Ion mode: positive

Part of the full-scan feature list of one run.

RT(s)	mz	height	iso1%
465	115.966	1.9e1	-
466	141.961	5.0e1	-
466	171.997	1.7e1	-
466	102.009	8.1e0	-
467	186.958	4.7e1	-
468	182.975	1.4e1	-
468	147.966	6.1e0	-
469	154.993	1.9e1	-
469	130.004	1.6e1	-
469	139.983	1.9e1	-
469	145.927	1.3e1	-
470	111.983	2.4e1	-
470	102.019	1.2e1	-
470	158.002	2.9e1	-
470	117.958	1.8e1	-
471	114.962	1.2e1	-
471	126.959	9.1e0	-
472	143.960	1.4e1	-
472	171.993	1.5e1	-
473	112.519	6.2e0	-
473	127.966	7.1e0	-
473	137.990	7.1e0	-
474	680.264	1.3e1	-
474	169.979	1.8e1	-
474	111.522	1.3e1	-
474	208.942	7.1e0	-
474	116.973	6.9e0	-
475	131.970	6.1e0	-
475	639.240	3.4e1	-
476	182.979	2.4e1	-
476	114.972	1.2e1	-
476	130.008	1.2e1	-
476	301.256	4.6e1	-
477	257.232	2.3e1	-
477	283.241	2.1e1	-
477	640.245	1.0e1	-
477	142.964	6.5e0	-
477	531.297	2.9e1	-
477	139.988	2.2e1	-
477	112.956	2.0e1	-
477	111.519	1.3e1	-
477	299.234	9.1e0	-
478	636.225	1.5e1	-
478	110.516	7.1e0	-
479	111.984	2.7e1	-
480	131.967	7.1e0	-
480	124.956	6.6e0	-
481	149.953	8.1e0	-
481	112.514	6.1e0	-
482	142.965	9.5e0	-
483	141.958	4.8e1	-
483	112.961	2.2e1	-
483	102.016	1.7e1	-
483	145.926	1.1e1	-
483	679.268	8.1e0	-
484	186.957	5.1e1	-
484	158.004	3.9e1	-
484	143.043	9.2e0	-
484	149.024	7.1e0	-
484	102.028	7.1e0	-
485	182.977	2.3e1	-
485	258.889	9.1e0	-
486	130.008	1.3e1	-
487	116.975	6.1e0	-
488	117.954	1.3e1	-
488	169.978	2.2e1	-
488	139.986	2.1e1	-
488	100.511	1.7e1	-
489	112.519	1.2e1	-
489	140.949	6.1e0	-
489	111.980	2.4e1	-
491	131.969	7.1e0	-
491	115.968	2.3e1	-
491	147.970	6.1e0	-
492	184.983	1.4e1	-
493	145.934	1.6e1	-
493	159.964	1.5e1	-
493	100.010	6.2e0	-
494	193.152	9.2e0	-
494	129.953	6.7e0	-
494	127.973	6.1e0	-
495	154.993	1.7e1	-
495	145.929	1.2e1	-
497	110.020	3.3e1	-
497	156.967	1.5e1	-
498	171.993	1.8e1	-
498	102.011	1.0e1	-
498	102.092	8.1e0	-
498	141.960	5.0e1	-
498	130.009	2.1e1	-
499	113.014	1.1e1	-
499	147.965	6.1e0	-
499	275.874	7.1e0	-
500	111.520	1.9e1	-
500	243.888	6.1e0	-
500	125.965	6.1e0	-
501	158.004	3.1e1	-
501	111.982	3.1e1	-
501	101.069	6.8e0	-
502	112.518	1.2e1	-
502	142.967	8.1e0	-
502	182.978	1.5e1	-
502	114.972	1.0e1	-
503	147.971	9.0e0	-
503	111.987	2.5e1	-
503	143.961	1.3e1	-
504	100.508	2.1e1	-
504	353.230	7.1e0	-
505	117.958	1.3e1	-
506	184.987	1.6e1	-
506	102.011	1.5e1	-
506	156.975	1.4e1	-
507	126.954	1.0e1	-
507	115.964	2.0e1	-
507	111.521	1.5e1	-
507	102.028	8.1e0	-
508	165.989	7.1e0	-
508	258.893	9.1e0	-
509	186.959	5.1e1	-
510	159.967	1.3e1	-
510	112.016	4.9e1	-
511	184.988	1.5e1	-
512	124.953	7.1e0	-
514	154.991	2.2e1	-
514	102.008	1.2e1	-
514	165.982	9.1e0	-
514	140.958	7.1e0	-
515	100.013	9.1e0	-
515	113.019	1.0e1	-
516	303.895	1.1e1	-
516	149.953	1.1e1	-
516	143.044	8.1e0	-
517	159.964	1.8e1	-
517	139.988	1.5e1	-
517	114.967	1.3e1	-
517	156.974	1.4e1	-
519	112.958	1.7e1	-
520	140.998	1.1e1	-
521	130.003	1.4e1	-
521	154.986	2.1e1	-
521	115.968	1.9e1	-
521	159.967	1.4e1	-
522	186.959	4.8e1	-
522	102.010	1.1e1	-
523	169.978	2.1e1	-
523	186.955	4.7e1	-
524	184.983	2.4e1	-
524	113.013	1.1e1	-
524	171.993	1.7e1	-
525	158.004	3.3e1	-
526	141.002	8.1e0	-
526	100.008	7.8e0	-
526	128.949	4.3e1	-
526	115.967	2.2e1	-
526	130.011	2.1e1	-
526	213.885	7.1e0	-
527	165.989	8.1e0	-
528	154.990	2.6e1	-
528	114.975	1.3e1	-
528	142.967	9.3e0	-
529	169.977	1.9e1	-
530	112.957	2.1e1	-
530	154.987	2.1e1	-
530	101.070	6.1e0	-
530	139.989	2.5e1	-
530	140.993	1.0e1	-
531	113.014	1.0e1	-
533	293.221	7.3e0	-
533	303.888	1.0e1	-
534	112.964	1.6e1	-
534	114.967	1.4e1	-
534	111.520	2.0e1	-
534	241.882	1.9e1	-
535	149.956	7.1e0	-
536	199.994	6.1e0	-
538	110.019	3.5e1	-
538	126.957	6.1e0	-
539	130.008	1.9e1	-
539	258.887	1.3e1	-
540	117.961	1.0e1	-
540	110.523	9.8e0	-
541	113.013	2.1e1	-
541	171.992	1.6e1	-
541	236.950	9.1e0	-
541	117.932	1.0e1	-
541	100.015	6.1e0	-
542	128.950	5.1e1	-
542	139.988	2.5e1	-
543	111.983	2.7e1	-
543	143.962	1.7e1	-
543	100.508	2.9e1	-
545	154.997	1.8e1	-
546	404.204	3.7e1	-
546	410.170	2.0e1	-
546	321.043	1.1e1	-
547	121.063	4.5e1	-
547	474.241	3.6e1	-
547	425.131	2.5e1	-
547	112.015	4.7e1	-
547	115.967	2.4e1	-
547	440.090	6.9e0	-
548	258.884	1.2e1	-
548	131.969	6.1e0	-
548	149.943	6.1e0	-
549	159.971	1.5e1	-
549	228.196	6.1e0	-
550	154.995	1.5e1	-
551	141.958	5.0e1	-
551	474.248	3.6e1	-
551	101.070	6.1e0	-
552	433.239	4.4e1	-
552	121.068	2.7e1	-
552	156.967	1.4e1	-
552	112.516	1.3e1	-
552	143.043	9.1e0	-
553	145.928	1.2e1	-
553	113.017	1.2e1	-
554	102.014	1.4e1	-
554	169.977	1.8e1	-
554	288.287	1.1e1	-
555	110.017	2.9e1	-
555	391.291	7.8e0	-
556	144.982	7.1e0	-
556	127.964	6.1e0	-
556	143.964	1.6e1	-
557	153.981	9.1e0	-
557	117.938	6.1e0	-
557	115.966	2.3e1	-
557	101.074	6.1e0	-
559	165.985	1.1e1	-
559	139.986	2.8e1	-
559	112.959	1.3e1	-
559	114.970	1.0e1	-
560	171.993	1.1e1	-
560	147.974	7.1e0	-
560	158.003	2.4e1	-
560	110.521	7.1e0	-
561	111.983	3.3e1	-
561	184.987	2.0e1	-
561	125.973	6.1e0	-
561	145.929	1.4e1	-
562	114.966	1.1e1	-
562	111.515	1.1e1	-
562	142.987	7.5e0	-
563	143.961	2.1e1	-
563	129.949	7.1e0	-
563	141.963	4.6e1	-
563	112.970	1.5e1	-
563	156.964	1.1e1	-
563	113.016	1.0e1	-
564	259.891	6.1e0	-
564	184.983	2.4e1	-
565	243.885	7.1e0	-
567	117.961	1.7e1	-
567	101.011	6.1e0	-
567	114.969	1.1e1	-
567	112.518	1.0e1	-
568	258.890	1.0e1	-
568	153.012	7.1e0	-
568	127.964	6.1e0	-
568	145.956	1.2e1	-
569	163.992	6.1e0	-
571	112.955	1.4e1	-
571	145.927	1.1e1	-
572	102.013	1.2e1	-
572	145.934	1.5e1	-
572	117.933	7.2e0	-
574	130.007	1.3e1	-
574	186.956	5.1e1	-
575	143.039	1.0e1	-
575	115.967	2.6e1	-
576	154.984	1.8e1	-
576	165.984	1.2e1	-
576	156.959	8.6e0	-
577	141.960	4.8e1	-
577	243.882	1.1e1	-
578	258.889	1.1e1	-
579	171.993	1.5e1	-
580	194.121	7.1e0	-
580	124.962	6.1e0	-
582	112.517	1.5e1	-
582	303.886	9.1e0	-
583	111.518	1.2e1	-
583	110.516	6.1e0	-
583	117.960	1.3e1	-
584	158.007	2.3e1	-
584	102.012	1.1e1	-
584	159.973	1.1e1	-
584	113.014	1.1e1	-
585	114.976	8.1e0	-
585	100.012	7.1e0	-
586	112.959	1.3e1	-
588	100.509	2.1e1	-
589	143.961	2.1e1	-
589	258.886	1.7e1	-
589	149.957	7.7e0	-
589	117.932	6.3e0	-
591	139.987	2.8e1	-
591	111.520	2.3e1	-
591	111.985	2.1e1	-
591	112.968	1.1e1	-
592	183.079	3.5e1	-
593	114.969	1.0e1	-
593	115.967	2.3e1	-
594	140.959	5.6e0	-
594	186.958	4.8e1	-
594	100.011	7.1e0	-
594	944.086	6.1e0	-
595	130.008	1.7e1	-
595	100.510	2.3e1	-
596	130.967	4.9e1	-
596	125.967	6.1e0	-
596	158.003	2.9e1	-
596	117.962	1.2e1	-
597	100.011	7.1e0	-
597	387.185	9.1e0	-
597	303.890	8.3e0	-
598	184.985	2.5e1	-
599	159.964	1.7e1	-
599	113.015	1.3e1	-
600	101.504	6.1e0	-
600	201.979	6.1e0	-
600	143.965	2.0e1	-
601	126.962	8.1e0	-
602	111.987	1.7e1	-
602	137.962	6.1e0	-
602	130.966	4.4e1	-
602	241.879	2.1e1	-
602	137.995	7.5e0	-
603	113.019	1.0e1	-
603	502.272	8.1e0	-
604	446.244	2.2e1	-
604	184.981	1.4e1	-
604	415.210	3.6e1	-
604	460.273	3.2e1	-
604	111.522	1.9e1	-
604	114.976	7.1e0	-
605	159.962	1.0e1	-
605	128.955	4.4e1	-
605	143.962	1.8e1	-
606	101.074	7.9e0	-
606	223.983	6.1e0	-
607	128.951	4.4e1	-
607	139.985	2.6e1	-
607	169.973	2.1e1	-
607	159.973	1.3e1	-
607	145.926	1.2e1	-
608	130.008	1.7e1	-
608	114.967	1.1e1	-
608	149.952	6.1e0	-
608	130.968	4.3e1	-
608	186.987	1.4e1	-
608	101.069	8.1e0	-
609	126.958	7.5e0	-
609	100.014	7.1e0	-
610	154.997	1.8e1	-
610	102.015	9.6e0	-
610	169.978	1.5e1	-
610	191.175	6.1e0	-
611	141.000	1.7e1	-
611	113.019	1.4e1	-
612	208.936	6.1e0	-
612	101.072	6.1e0	-
612	158.004	2.7e1	-
613	111.983	2.3e1	-
614	110.520	6.1e0	-
615	186.958	4.1e1	-
615	153.992	9.1e0	-
615	346.296	2.7e1	-
616	156.985	1.3e1	-
616	139.989	2.8e1	-
616	111.521	1.9e1	-
616	101.010	9.0e0	-
617	337.224	1.2e1	-
617	678.364	1.1e1	-
617	135.117	1.0e1	-
617	309.207	6.1e0	-
617	660.365	2.3e1	-
617	368.138	1.8e1	-
617	253.209	8.7e0	-
617	705.826	6.2e0	-
618	367.143	4.9e1	-
618	704.289	9.1e0	-
618	140.959	7.2e0	-
618	360.305	1.6e1	-
618	515.323	1.4e1	-
619	730.269	4.7e1	-
619	335.262	2.6e1	-
620	128.954	4.7e1	-
620	700.360	2.8e1	-
620	368.145	1.9e1	-
620	117.963	7.9e0	-
620	365.647	6.1e0	-
620	182.973	1.8e1	-
620	733.301	1.0e1	-
620	204.966	7.1e0	-
621	130.967	3.6e1	-
621	153.986	1.1e1	-
621	659.368	4.4e1	-
621	112.518	1.6e1	-
